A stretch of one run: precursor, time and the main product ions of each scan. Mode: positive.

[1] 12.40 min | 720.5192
308.298 (5), 327.117 (4), 432.876 (3), 467.307 (4), 476.351 (10), 494.241 (31), 499.453 (5), 562.078 (14), 563.051 (5), 568.213 (4), 579.292 (3), 583.965 (5), 585.250 (2), 598.805 (45), 599.333 (2), 610.882 (4), 614.281 (4), 619.250 (2), 664.290 (9), 670.302 (5), 673.972 (5), 674.616 (4), 683.846 (6), 684.662 (7), 691.701 (5), 692.911 (8), 702.174 (100), 702.918 (24)

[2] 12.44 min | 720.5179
476.245 (36), 494.259 (17), 496.223 (6), 524.363 (7), 546.246 (8), 553.527 (5), 562.270 (10), 568.127 (5), 571.294 (4), 573.281 (7), 574.198 (6), 583.891 (5), 585.297 (4), 588.250 (3), 590.539 (6), 598.971 (41), 606.211 (3), 617.079 (5), 622.131 (4), 641.000 (3), 656.122 (6), 673.873 (12), 675.123 (6), 677.367 (6), 682.084 (7), 690.360 (6), 702.197 (100), 703.097 (32)

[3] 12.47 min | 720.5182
382.778 (4), 403.793 (3), 468.246 (9), 476.319 (13), 494.137 (6), 525.170 (12), 533.375 (2), 550.212 (4), 553.289 (3), 557.248 (6), 571.549 (5), 598.623 (4), 599.135 (27), 601.049 (3), 603.546 (2), 609.524 (4), 631.720 (3), 640.946 (3), 652.202 (7), 673.923 (17), 685.538 (4), 687.880 (4), 695.954 (3), 697.294 (4), 702.091 (100), 702.890 (7)

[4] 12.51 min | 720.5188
272.131 (4), 381.946 (5), 475.838 (8), 476.423 (25), 478.806 (5), 492.786 (4), 493.977 (37), 530.299 (5), 546.125 (3), 560.997 (14), 565.540 (6), 566.118 (3), 568.228 (15), 573.722 (5), 598.920 (30), 599.529 (5), 633.046 (4), 635.799 (7), 639.250 (3), 657.192 (4), 659.989 (6), 665.706 (8), 673.773 (20), 677.770 (5), 683.545 (3), 688.542 (5), 702.129 (100), 703.475 (16)

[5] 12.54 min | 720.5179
247.179 (12), 383.049 (4), 432.296 (4), 466.298 (6), 476.198 (25), 494.174 (20), 524.295 (4), 525.302 (13), 539.782 (5), 545.962 (8), 548.219 (5), 563.446 (5), 574.000 (4), 588.884 (4), 592.543 (4), 598.841 (38), 600.156 (6), 651.760 (15), 661.280 (6), 673.844 (8), 677.990 (14), 678.829 (9), 687.538 (4), 688.868 (4), 699.793 (4), 702.017 (100), 702.692 (25), 703.667 (12)

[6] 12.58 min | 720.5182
460.541 (2), 476.168 (18), 478.206 (4), 484.129 (3), 492.125 (3), 494.104 (19), 524.359 (4), 561.411 (4), 562.280 (7), 570.164 (5), 578.766 (8), 584.174 (14), 598.614 (7), 599.137 (18), 614.131 (3), 619.953 (3), 628.470 (6), 631.440 (4), 657.786 (3), 661.122 (15), 673.980 (11), 676.638 (4), 678.715 (3), 683.341 (7), 683.980 (13), 701.671 (18), 702.318 (100), 703.000 (3)

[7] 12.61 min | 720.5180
373.044 (5), 383.833 (3), 387.136 (5), 390.137 (6), 417.366 (4), 420.114 (5), 468.049 (7), 476.265 (21), 494.156 (33), 524.044 (4), 556.723 (5), 562.280 (9), 567.954 (6), 598.850 (17), 608.040 (3), 623.290 (7), 637.042 (5), 652.386 (6), 657.207 (8), 660.947 (6), 662.547 (6), 670.952 (8), 673.716 (5), 674.538 (7), 678.044 (5), 702.243 (100), 702.953 (9), 711.245 (9)

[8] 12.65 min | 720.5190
269.167 (16), 394.200 (9), 450.204 (6), 468.271 (7), 476.217 (36), 494.186 (36), 512.960 (12), 514.003 (15), 540.750 (6), 544.130 (8), 560.879 (6), 562.280 (8), 590.284 (11), 598.864 (34), 599.381 (16), 603.375 (9), 619.049 (8), 621.378 (14), 625.376 (9), 639.167 (5), 656.036 (13), 661.288 (12), 673.750 (5), 675.297 (7), 677.779 (8), 692.872 (6), 701.989 (93), 702.522 (100)

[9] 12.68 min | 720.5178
465.883 (4), 476.239 (16), 494.059 (28), 525.036 (5), 546.123 (6), 578.879 (7), 585.363 (5), 599.041 (34), 600.947 (5), 612.731 (12), 633.004 (11), 635.131 (5), 640.357 (7), 657.364 (15), 661.220 (7), 674.175 (20), 675.448 (7), 678.002 (7), 683.992 (14), 692.533 (4), 693.457 (5), 695.698 (5), 699.269 (24), 701.364 (6), 702.285 (100), 703.091 (5), 704.085 (9), 711.754 (15)

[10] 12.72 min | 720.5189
412.250 (3), 448.362 (3), 450.265 (3), 454.414 (6), 476.118 (29), 494.258 (22), 503.950 (3), 521.953 (3), 525.282 (3), 535.466 (3), 543.583 (3), 563.627 (6), 565.302 (3), 568.034 (3), 585.327 (6), 598.952 (13), 600.283 (4), 603.281 (4), 639.948 (3), 649.402 (6), 656.799 (9), 673.860 (12), 674.523 (5), 682.552 (3), 691.873 (3), 693.004 (8), 702.170 (100), 703.062 (5)

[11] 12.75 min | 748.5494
313.205 (7), 318.376 (9), 358.919 (8), 423.799 (7), 428.839 (10), 432.031 (12), 491.002 (10), 524.159 (11), 528.710 (8), 563.359 (6), 589.204 (6), 607.170 (17), 613.367 (22), 642.293 (14), 649.208 (8), 666.664 (19), 686.110 (8), 687.895 (11), 701.899 (27), 709.882 (7), 711.924 (35), 712.891 (11), 713.978 (9), 715.155 (11), 728.085 (8), 728.792 (7), 729.745 (53), 730.468 (100)

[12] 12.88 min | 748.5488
251.783 (5), 287.117 (5), 356.911 (7), 368.046 (4), 416.704 (7), 431.876 (11), 465.917 (4), 507.982 (9), 537.834 (12), 555.160 (8), 568.308 (6), 583.961 (4), 592.869 (5), 612.218 (24), 648.943 (7), 655.713 (8), 659.838 (12), 667.117 (7), 686.115 (6), 687.916 (6), 689.320 (22), 701.945 (8), 703.721 (8), 711.139 (6), 711.952 (7), 714.701 (5), 729.760 (9), 730.311 (100)

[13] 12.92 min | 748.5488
339.299 (5), 356.876 (5), 389.284 (8), 416.952 (6), 421.201 (5), 422.135 (7), 431.008 (8), 432.119 (13), 432.890 (6), 449.251 (10), 490.040 (13), 491.025 (8), 568.507 (6), 600.908 (9), 621.026 (6), 630.716 (8), 650.203 (7), 662.702 (5), 666.290 (8), 688.224 (12), 689.240 (11), 701.630 (4), 709.938 (7), 712.168 (6), 714.510 (7), 730.116 (100), 730.753 (31), 739.127 (6)

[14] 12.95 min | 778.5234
339.375 (2), 352.203 (3), 566.370 (4), 568.211 (4), 575.315 (26), 586.289 (4), 593.297 (100), 608.117 (3), 635.397 (5), 637.211 (18), 678.958 (10), 687.800 (2), 690.041 (3), 697.116 (4), 719.406 (17), 731.292 (3), 731.980 (6), 732.959 (4), 734.449 (4), 742.605 (7), 743.290 (8), 744.965 (3), 756.324 (10), 758.217 (3), 758.781 (4), 759.724 (25), 760.309 (52), 761.286 (3)

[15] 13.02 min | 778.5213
339.138 (7), 397.039 (3), 568.338 (4), 571.212 (2), 575.288 (23), 578.054 (3), 592.404 (6), 593.257 (100), 609.796 (3), 636.794 (15), 649.962 (3), 678.989 (6), 715.186 (9), 717.132 (3), 720.254 (12), 735.121 (3), 740.036 (2), 742.866 (2), 760.110 (18)

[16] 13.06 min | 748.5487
221.024 (3), 264.953 (5), 285.948 (4), 323.211 (2), 328.790 (2), 339.115 (3), 355.126 (3), 364.278 (3), 384.949 (3), 430.703 (6), 431.915 (6), 477.545 (3), 492.861 (6), 506.962 (4), 568.106 (10), 590.382 (4), 613.121 (3), 613.640 (8), 628.374 (4), 649.039 (6), 651.624 (2), 678.536 (2), 702.484 (14), 713.090 (5), 714.528 (3), 716.627 (2), 730.128 (100), 730.846 (20)

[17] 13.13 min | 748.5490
274.011 (9), 359.297 (4), 380.025 (5), 385.952 (5), 402.112 (5), 430.961 (6), 432.829 (16), 460.858 (5), 476.285 (4), 490.857 (14), 506.676 (8), 519.367 (4), 545.958 (4), 606.853 (9), 607.447 (4), 649.228 (9), 665.874 (4), 685.800 (8), 701.760 (9), 704.294 (6), 706.754 (11), 712.334 (12), 714.715 (4), 727.171 (8), 730.017 (100), 730.539 (78), 733.643 (5), 738.447 (6)

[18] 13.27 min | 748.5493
339.194 (4), 384.921 (8), 416.962 (4), 430.784 (24), 492.001 (14), 494.251 (4), 525.196 (4), 547.118 (4), 561.872 (18), 563.042 (5), 567.376 (4), 573.608 (6), 589.529 (8), 618.135 (5), 630.088 (8), 638.556 (5), 644.956 (7), 658.042 (6), 662.886 (6), 687.696 (9), 689.127 (4), 704.863 (5), 711.427 (11), 718.781 (5), 721.555 (4), 729.926 (100), 730.447 (84), 731.152 (4)

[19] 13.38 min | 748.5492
285.195 (3), 308.135 (2), 311.035 (3), 340.790 (4), 371.085 (3), 417.012 (3), 430.798 (6), 433.008 (8), 445.064 (7), 519.047 (7), 524.125 (2), 532.778 (2), 589.392 (9), 590.211 (3), 606.376 (3), 607.250 (9), 626.637 (3), 640.545 (7), 646.963 (3), 648.695 (3), 664.695 (3), 666.960 (15), 687.159 (5), 703.068 (12), 705.331 (5), 729.036 (7), 730.010 (100), 730.554 (51)

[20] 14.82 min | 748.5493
476.106 (8), 494.214 (5), 504.235 (15), 521.546 (2), 522.231 (12), 649.019 (3), 702.094 (2), 729.392 (4), 730.178 (100)

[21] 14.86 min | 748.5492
476.213 (11), 494.278 (3), 504.243 (21), 522.046 (15), 607.166 (2), 649.171 (4), 667.036 (4), 709.529 (3), 730.141 (100), 730.787 (11)

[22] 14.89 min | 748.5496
430.316 (3), 476.227 (15), 493.177 (4), 494.055 (7), 504.274 (21), 522.077 (19), 524.949 (2), 649.161 (4), 666.686 (2), 729.665 (5), 730.228 (100)

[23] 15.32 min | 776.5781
280.913 (2), 370.851 (6), 444.867 (4), 492.258 (2), 500.326 (2), 502.994 (4), 504.342 (3), 591.281 (28), 615.064 (3), 617.384 (4), 634.546 (3), 635.454 (15), 659.165 (2), 676.827 (4), 705.745 (2), 730.268 (4), 733.457 (3), 741.644 (4), 758.230 (100), 759.074 (3)

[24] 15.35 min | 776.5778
281.032 (5), 315.154 (3), 353.247 (3), 354.941 (5), 428.825 (3), 502.934 (3), 505.392 (3), 512.176 (5), 519.198 (2), 573.542 (3), 591.225 (30), 591.818 (3), 617.303 (6), 634.792 (3), 635.461 (13), 701.993 (3), 730.106 (4), 733.160 (3), 738.709 (4), 740.153 (4), 741.002 (3), 757.755 (19), 758.394 (100), 759.362 (2)

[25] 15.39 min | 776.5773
298.984 (2), 312.908 (2), 428.949 (4), 502.891 (5), 591.368 (17), 617.160 (2), 635.083 (15), 719.146 (3), 732.900 (2), 740.838 (2), 758.168 (100)

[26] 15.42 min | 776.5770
280.939 (2), 355.044 (3), 370.805 (5), 428.947 (3), 504.216 (5), 591.240 (14), 635.292 (9), 674.727 (2), 740.317 (6), 758.120 (100), 758.624 (11)

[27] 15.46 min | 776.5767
354.867 (2), 502.849 (5), 591.273 (12), 635.187 (18), 740.400 (4), 757.478 (5), 758.222 (100)

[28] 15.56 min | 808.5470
311.176 (5), 336.963 (2), 339.153 (14), 351.273 (3), 356.867 (3), 397.460 (3), 439.218 (3), 485.884 (2), 534.139 (2), 542.066 (5), 605.439 (6), 616.214 (2), 623.358 (8), 641.244 (5), 649.085 (4), 649.586 (4), 652.284 (3), 663.532 (3), 667.207 (100), 679.254 (3), 709.618 (5), 723.542 (5), 726.835 (3), 749.104 (25), 761.910 (4), 765.096 (4), 771.862 (5), 790.110 (51)

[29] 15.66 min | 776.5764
280.903 (3), 355.004 (2), 428.699 (3), 494.156 (3), 502.907 (4), 591.210 (16), 617.362 (3), 635.270 (8), 723.977 (2), 739.956 (2), 740.527 (4), 758.055 (100), 758.630 (37)

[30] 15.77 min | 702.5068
266.940 (10), 281.034 (5), 298.965 (10), 299.954 (5), 358.393 (5), 363.884 (6), 371.024 (14), 391.295 (7), 428.864 (13), 444.749 (46), 448.201 (18), 466.117 (7), 476.206 (9), 494.062 (15), 518.892 (7), 562.365 (7), 573.776 (6), 629.389 (7), 636.621 (29), 652.753 (100), 666.227 (25), 666.780 (35), 682.015 (24), 683.202 (14), 683.796 (6), 684.473 (23), 685.407 (9), 690.119 (22)

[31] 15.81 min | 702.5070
286.118 (5), 309.280 (4), 318.986 (6), 354.926 (12), 370.672 (25), 377.143 (6), 392.040 (4), 428.713 (18), 432.250 (6), 444.940 (14), 448.105 (21), 462.043 (4), 466.310 (7), 476.249 (26), 526.052 (5), 555.202 (6), 560.283 (5), 602.422 (6), 636.945 (13), 643.439 (9), 652.175 (24), 652.762 (100), 666.831 (40), 683.390 (17), 684.038 (11), 685.135 (23), 690.432 (16), 695.869 (4)

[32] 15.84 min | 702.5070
266.919 (7), 370.420 (6), 428.908 (29), 445.004 (18), 448.202 (49), 465.820 (7), 476.200 (59), 494.177 (30), 503.114 (15), 519.178 (6), 538.443 (8), 553.909 (12), 573.364 (25), 585.404 (14), 590.640 (11), 617.602 (6), 631.704 (8), 636.851 (36), 650.895 (7), 652.656 (100), 657.335 (12), 666.617 (47), 676.435 (18), 683.244 (20), 684.098 (21), 684.662 (16), 688.582 (9), 689.523 (8)

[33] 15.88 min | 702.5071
296.950 (26), 355.047 (18), 370.835 (25), 399.277 (12), 428.999 (29), 445.032 (43), 448.173 (41), 465.955 (50), 475.416 (14), 476.254 (90), 485.678 (12), 490.512 (16), 494.042 (47), 503.146 (17), 519.295 (29), 583.779 (15), 584.937 (15), 592.323 (15), 638.923 (14), 643.243 (28), 652.398 (74), 659.498 (11), 666.682 (100), 683.528 (14), 684.212 (15), 689.852 (24), 690.420 (22), 693.573 (13)

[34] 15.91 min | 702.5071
356.395 (16), 370.825 (45), 378.450 (11), 392.310 (11), 428.952 (41), 444.827 (75), 448.245 (43), 465.920 (35), 473.527 (13), 476.081 (53), 494.178 (28), 519.311 (13), 551.114 (12), 561.444 (11), 573.608 (12), 603.308 (19), 607.539 (15), 636.598 (18), 638.308 (11), 643.160 (24), 652.688 (100), 656.573 (22), 666.807 (84), 667.378 (13), 680.423 (15), 683.681 (30), 684.348 (89), 689.697 (42)

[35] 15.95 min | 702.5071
270.325 (34), 280.963 (20), 296.984 (30), 370.843 (49), 428.936 (86), 444.847 (36), 448.170 (84), 452.301 (18), 466.220 (100), 474.671 (22), 476.197 (79), 494.129 (26), 544.855 (20), 562.127 (18), 589.554 (20), 602.797 (23), 609.451 (30), 636.586 (16), 643.209 (60), 652.688 (40), 655.766 (31), 664.814 (32), 666.791 (48), 684.073 (20), 685.054 (60), 686.041 (17), 689.280 (22), 690.642 (35)

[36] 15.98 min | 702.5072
237.037 (9), 281.198 (9), 321.740 (11), 355.164 (8), 364.331 (9), 372.789 (8), 392.340 (11), 429.045 (44), 445.134 (33), 448.113 (100), 466.249 (29), 476.186 (66), 494.247 (46), 519.067 (18), 529.452 (12), 569.686 (11), 585.009 (17), 607.633 (12), 642.791 (14), 652.122 (13), 652.668 (24), 657.059 (8), 665.881 (23), 683.280 (33), 684.071 (10), 684.998 (13), 685.918 (12), 690.362 (9)

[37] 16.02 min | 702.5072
340.755 (11), 386.292 (11), 429.042 (37), 445.087 (14), 448.159 (81), 462.284 (11), 466.231 (34), 476.266 (82), 494.344 (36), 503.170 (19), 519.369 (19), 529.553 (11), 552.865 (11), 561.133 (32), 597.050 (11), 619.696 (15), 641.406 (13), 642.167 (12), 643.011 (25), 652.641 (24), 665.815 (18), 666.735 (49), 671.533 (12), 683.621 (100), 684.459 (19), 685.075 (39), 690.067 (69), 693.340 (22)

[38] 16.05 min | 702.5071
262.295 (11), 296.949 (11), 338.400 (21), 354.774 (15), 364.146 (24), 370.677 (31), 372.817 (20), 391.379 (10), 428.938 (78), 444.850 (51), 448.170 (61), 466.122 (22), 476.223 (31), 494.004 (83), 503.132 (9), 638.181 (23), 642.865 (10), 652.733 (19), 656.138 (24), 658.950 (14), 666.643 (23), 667.957 (13), 680.535 (19), 683.119 (47), 684.117 (100), 684.672 (31), 685.189 (21), 689.913 (13)

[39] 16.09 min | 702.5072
231.087 (24), 237.116 (15), 280.879 (16), 337.061 (21), 339.196 (21), 357.270 (19), 428.912 (96), 444.993 (24), 448.278 (100), 466.188 (66), 476.148 (27), 494.123 (89), 519.246 (32), 561.379 (17), 573.293 (28), 621.258 (28), 635.918 (22), 642.244 (22), 643.140 (62), 652.893 (23), 655.033 (15), 656.500 (37), 666.177 (33), 683.403 (38), 683.997 (22), 684.630 (73), 685.133 (32), 689.875 (16)

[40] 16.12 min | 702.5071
355.214 (15), 370.772 (18), 372.370 (9), 372.875 (12), 387.368 (11), 417.701 (14), 428.997 (25), 445.019 (64), 448.274 (100), 466.256 (11), 476.033 (44), 494.040 (55), 517.458 (8), 519.002 (16), 544.833 (11), 561.534 (9), 573.211 (9), 584.011 (14), 596.958 (10), 624.942 (9), 642.435 (23), 643.252 (20), 652.323 (9), 665.962 (36), 666.818 (24), 670.667 (12), 683.617 (60), 684.481 (41)

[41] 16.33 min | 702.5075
321.656 (31), 341.097 (18), 348.834 (18), 354.894 (35), 371.011 (17), 387.126 (25), 428.705 (21), 438.118 (24), 444.521 (30), 448.138 (90), 450.217 (56), 466.315 (62), 476.229 (75), 492.084 (18), 494.096 (66), 519.116 (30), 524.178 (22), 560.958 (17), 566.549 (26), 580.861 (20), 652.565 (32), 656.206 (42), 666.399 (23), 667.078 (23), 683.324 (100), 684.208 (58), 685.126 (65), 689.626 (41)

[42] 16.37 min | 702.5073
237.241 (33), 283.196 (18), 341.374 (10), 354.893 (22), 360.292 (14), 394.376 (12), 428.790 (64), 445.008 (22), 448.102 (100), 450.200 (10), 461.979 (16), 466.139 (47), 474.262 (24), 476.239 (89), 492.249 (18), 494.289 (69), 519.297 (22), 525.160 (13), 526.952 (10), 560.914 (16), 589.459 (15), 665.333 (11), 666.425 (17), 670.377 (10), 674.681 (13), 683.303 (52), 684.063 (24), 684.872 (19)

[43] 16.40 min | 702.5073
237.068 (17), 268.984 (12), 341.028 (20), 354.943 (21), 358.122 (29), 370.699 (19), 428.791 (23), 444.729 (16), 446.946 (21), 448.169 (100), 465.827 (26), 471.220 (25), 474.117 (13), 476.171 (69), 494.194 (61), 495.321 (21), 519.465 (34), 561.031 (34), 606.828 (15), 624.792 (14), 638.138 (17), 643.250 (13), 666.776 (17), 669.964 (27), 683.100 (37), 683.970 (73), 685.217 (29), 689.967 (39)

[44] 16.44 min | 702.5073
296.881 (9), 354.902 (21), 371.026 (39), 392.211 (9), 405.175 (13), 428.911 (50), 445.087 (9), 448.164 (92), 466.204 (45), 473.964 (8), 476.186 (100), 492.054 (9), 494.231 (54), 519.109 (26), 620.456 (10), 639.302 (11), 642.221 (24), 642.987 (26), 653.117 (10), 663.298 (10), 666.330 (22), 666.853 (11), 670.669 (11), 683.078 (24), 683.624 (20), 684.375 (54), 685.093 (12), 690.449 (9)

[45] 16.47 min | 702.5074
339.131 (14), 354.962 (14), 370.914 (17), 428.800 (54), 444.884 (54), 447.096 (36), 448.114 (92), 466.189 (66), 476.186 (62), 491.879 (13), 494.287 (77), 518.309 (13), 519.070 (40), 519.618 (16), 545.943 (23), 577.821 (18), 602.787 (15), 643.503 (33), 656.201 (16), 658.068 (24), 659.356 (15), 666.458 (20), 669.530 (21), 680.628 (15), 683.101 (48), 683.627 (33), 684.371 (100), 685.953 (21)

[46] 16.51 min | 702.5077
237.030 (6), 274.196 (7), 296.907 (11), 354.962 (9), 428.936 (33), 447.052 (62), 448.265 (78), 449.896 (18), 466.135 (100), 468.014 (19), 476.301 (60), 492.296 (16), 494.209 (89), 519.431 (24), 534.284 (6), 567.954 (7), 584.091 (7), 585.120 (8), 638.414 (16), 643.253 (15), 657.293 (6), 659.365 (7), 664.986 (13), 666.155 (14), 666.851 (25), 670.354 (16), 683.534 (46), 684.455 (26)

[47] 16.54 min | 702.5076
312.134 (7), 354.929 (10), 368.116 (7), 370.877 (13), 397.460 (9), 429.018 (53), 435.311 (12), 445.730 (17), 447.018 (26), 447.706 (7), 448.249 (96), 450.228 (50), 466.111 (29), 468.213 (8), 474.283 (19), 476.149 (100), 494.124 (53), 519.196 (35), 565.871 (7), 607.776 (8), 613.325 (9), 620.420 (9), 643.274 (10), 655.444 (10), 666.754 (10), 683.402 (51), 684.603 (55), 693.659 (17)

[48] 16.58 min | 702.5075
327.242 (16), 355.024 (11), 370.862 (28), 399.306 (12), 429.006 (41), 447.060 (17), 448.126 (100), 450.109 (26), 466.290 (50), 467.965 (12), 474.056 (18), 476.169 (85), 494.176 (54), 519.201 (37), 532.166 (10), 548.007 (10), 558.399 (16), 561.239 (12), 563.099 (16), 584.875 (22), 652.995 (11), 656.234 (36), 659.254 (34), 666.043 (11), 669.336 (17), 683.343 (67), 683.986 (36), 684.929 (52)

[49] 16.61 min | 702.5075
222.987 (16), 236.888 (24), 295.074 (12), 355.057 (19), 358.960 (12), 428.714 (44), 444.965 (19), 446.051 (22), 447.330 (10), 448.256 (96), 450.240 (25), 466.228 (85), 468.169 (11), 474.231 (27), 476.275 (100), 492.190 (30), 494.257 (58), 535.441 (10), 608.129 (12), 641.155 (22), 652.963 (12), 666.279 (26), 672.337 (14), 675.026 (10), 681.764 (11), 683.465 (54), 684.304 (64), 684.936 (22)

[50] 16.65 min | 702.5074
255.033 (8), 281.003 (8), 325.114 (11), 334.904 (15), 370.875 (9), 420.129 (10), 428.933 (15), 446.971 (35), 448.261 (100), 450.195 (15), 466.252 (26), 476.105 (66), 477.448 (11), 492.129 (27), 494.237 (49), 502.162 (10), 503.044 (11), 504.335 (9), 516.405 (14), 519.398 (16), 520.760 (13), 554.869 (11), 643.507 (12), 666.406 (11), 683.502 (63), 684.350 (48), 685.028 (32), 692.708 (9)

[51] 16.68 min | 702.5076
274.267 (14), 341.000 (11), 357.249 (11), 371.008 (17), 399.148 (17), 428.765 (39), 445.017 (17), 447.142 (48), 448.250 (65), 450.457 (30), 466.107 (46), 467.805 (21), 471.958 (12), 474.235 (20), 476.194 (100), 494.056 (79), 519.324 (36), 524.839 (17), 561.241 (28), 568.154 (13), 608.162 (17), 638.200 (35), 643.314 (31), 666.559 (27), 670.373 (12), 683.534 (67), 684.329 (48), 685.154 (13)

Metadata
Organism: Homo sapiens
Preparation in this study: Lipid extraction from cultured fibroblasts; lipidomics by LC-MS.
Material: fibroblast cells
Genotype: PEX11 knockdown
Treatment: mock infection
Dataset: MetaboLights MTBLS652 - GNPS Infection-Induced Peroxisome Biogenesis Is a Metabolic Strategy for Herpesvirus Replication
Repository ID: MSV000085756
